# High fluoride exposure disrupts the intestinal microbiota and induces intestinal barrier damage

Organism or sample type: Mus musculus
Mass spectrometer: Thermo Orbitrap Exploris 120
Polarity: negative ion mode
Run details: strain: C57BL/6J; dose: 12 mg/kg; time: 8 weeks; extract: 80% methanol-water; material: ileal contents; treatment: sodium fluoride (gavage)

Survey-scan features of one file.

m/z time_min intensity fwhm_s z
101.9335 5.75 3.5e6 2 -
115.9205 5.78 4.8e6 4 -
101.9335 5.78 3.8e6 1 -
297.2428 5.79 7.7e7 2 1
134.8944 5.79 1.3e7 4 -
397.1678 5.79 8.3e6 2 1
416.1418 5.79 2.9e6 2 1
436.2825 5.80 1.1e7 3 1
115.9205 5.80 5.3e6 3 -
101.9336 5.80 4.7e6 5 -
438.2986 5.81 5.3e6 3 1
524.3350 5.83 6.6e6 3 1
526.3507 5.85 8.7e6 4 1
134.8944 5.86 7.6e6 2 -
101.9335 5.88 4.5e6 3 -
466.2930 5.91 6.0e6 3 1
144.9231 5.94 3.0e7 16 -
134.8944 5.94 1.1e7 4 -
115.9205 5.94 4.9e6 7 -
101.9335 5.94 4.8e6 2 -
554.3456 5.95 4.3e6 4 1
475.3268 5.95 7.8e6 2 1
366.2641 5.96 3.2e6 2 1
197.8076 5.97 2.1e7 27 1
195.8106 5.98 1.7e7 20 1
134.8944 5.99 2.4e7 3 -
136.8914 5.99 7.8e6 3 -
457.2254 6.00 3.3e6 4 1
283.1698 6.01 6.5e6 2 1
216.8534 6.01 3.8e6 29 -
144.9231 6.01 4.9e7 4 -
101.9335 6.01 8.0e6 5 1
145.9233 6.01 5.3e6 27 -
134.8944 6.02 2.6e7 5 -
136.8914 6.02 8.2e6 10 -
115.9205 6.02 7.5e6 6 -
117.9284 6.02 3.9e6 21 -
98.9390 6.02 3.7e6 6 -
395.1522 6.02 3.6e6 3 1
311.2010 6.04 2.3e7 2 1
